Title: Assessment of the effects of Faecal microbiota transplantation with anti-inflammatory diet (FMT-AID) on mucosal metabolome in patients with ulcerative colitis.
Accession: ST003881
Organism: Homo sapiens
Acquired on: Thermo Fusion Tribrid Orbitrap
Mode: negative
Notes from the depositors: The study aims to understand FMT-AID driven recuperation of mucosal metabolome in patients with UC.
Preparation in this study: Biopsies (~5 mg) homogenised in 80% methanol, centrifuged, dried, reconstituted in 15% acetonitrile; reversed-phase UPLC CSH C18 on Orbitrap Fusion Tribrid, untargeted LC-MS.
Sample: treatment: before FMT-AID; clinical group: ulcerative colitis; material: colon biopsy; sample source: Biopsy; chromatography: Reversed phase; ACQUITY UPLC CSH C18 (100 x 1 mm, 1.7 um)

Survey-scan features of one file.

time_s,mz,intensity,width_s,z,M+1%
106,135.0268,1.0e4,14,-,-
106,180.8596,1.0e4,20,-,-
106,156.9159,9.4e3,12,-,-
106,232.8588,9.4e3,23,-,-
106,161.8423,9.2e3,23,-,-
106,211.0483,8.2e3,9,-,-
106,224.9573,8.1e3,9,-,-
107,102.9567,9.8e4,34,-,-
107,286.9254,8.4e4,14,-,-
107,288.9225,8.2e4,12,-,-
107,166.9244,4.5e4,28,-,-
107,203.1038,3.8e4,12,-,-
107,119.9469,3.5e4,30,-,-
107,174.8872,3.4e4,25,-,-
107,290.9196,2.6e4,14,-,-
107,317.8818,2.1e4,12,-,-
107,275.8799,2.1e4,37,-,-
107,234.9566,2.0e4,11,-,-
107,152.8837,2.0e4,21,-,-
107,312.9192,1.4e4,14,-,-
107,176.8842,1.1e4,18,-,-
107,135.0451,9.2e3,23,-,-
109,279.9081,1.1e5,16,-,-
109,136.0282,6.7e4,14,-,-
109,181.0368,6.0e4,16,-,-
109,192.9900,5.8e4,12,-,-
109,248.9786,4.9e4,16,-,-
109,250.9488,4.9e4,16,-,-
109,92.0253,4.8e4,12,-,-
109,281.9052,4.5e4,14,-,-
109,265.8511,4.3e4,32,-,-
109,252.9458,3.8e4,12,-,-
109,104.9537,3.7e4,32,-,-
109,177.8448,3.5e4,30,-,-
109,315.8848,3.3e4,12,-,-
109,227.8945,3.2e4,34,-,-
109,154.9187,3.0e4,21,-,-
109,260.9775,2.4e4,12,-,-
109,194.9871,2.0e4,14,-,-
109,256.0941,1.9e4,14,-,-
109,165.8440,1.3e4,23,-,-
109,295.8731,1.3e4,11,-,-
109,235.9184,1.3e4,25,-,-
109,181.8374,1.2e4,28,-,-
109,241.7935,1.2e4,27,-,-
109,254.9809,1.1e4,7,-,-
109,277.8770,1.0e4,27,-,-
109,213.8734,9.9e3,20,-,-
109,322.9480,9.7e3,9,-,-
111,111.0086,6.0e4,28,-,-
111,203.0187,4.7e4,20,-,-
111,163.8469,4.5e4,28,-,-
111,91.0128,2.9e4,9,-,-
111,135.0280,2.8e4,11,-,-
111,267.8482,2.8e4,32,-,-
111,229.8744,2.1e4,36,-,-
111,250.9756,1.8e4,14,-,-
111,206.8402,1.7e4,23,-,-
111,264.1372,1.6e4,20,-,-
111,279.7673,1.5e4,32,-,-
111,277.7702,1.2e4,30,-,-
111,270.9608,1.2e4,18,-,-
111,279.9540,1.0e4,11,-,-
111,137.8990,9.9e3,37,-,-
113,135.0479,2.5e4,11,-,-
113,237.9358,1.5e4,7,-,-
113,191.0249,9.4e3,14,-,-
115,222.8525,6.3e4,11,-,-
115,220.8555,6.2e4,12,-,-
115,247.9646,5.6e4,11,-,-
115,128.0189,5.5e4,7,-,-
115,166.0090,4.3e4,11,-,-
115,262.9291,4.3e4,12,-,-
115,222.8114,4.0e4,9,-,-
115,90.9937,2.6e4,9,-,-
115,249.9617,2.0e4,11,-,-
115,298.9057,1.9e4,9,-,-
115,344.0146,1.5e4,7,-,-
115,219.8566,1.4e4,11,-,-
115,264.9262,1.2e4,9,-,-
115,128.0220,1.0e4,9,-,-
116,259.8164,1.2e5,14,-,-
116,247.9943,6.1e4,14,-,-
116,254.8974,5.5e4,11,-,-
116,219.8455,3.8e4,32,-,-
116,286.8817,3.3e4,11,-,-
116,342.0445,3.1e4,14,-,-
116,210.0173,2.9e4,14,-,-
116,288.1203,2.4e4,14,-,-
116,372.9740,2.4e4,12,-,-
116,286.0560,2.3e4,11,-,-
116,135.0350,1.9e4,9,-,-
116,294.8682,1.9e4,11,-,-
116,309.9896,1.9e4,11,-,-
116,300.9029,1.3e4,9,-,-
116,345.9663,1.3e4,7,-,-
116,253.9815,1.2e4,9,-,-
116,184.8787,1.1e4,9,-,-
116,233.8778,1.1e4,27,-,-
118,252.9003,8.9e4,11,-,-
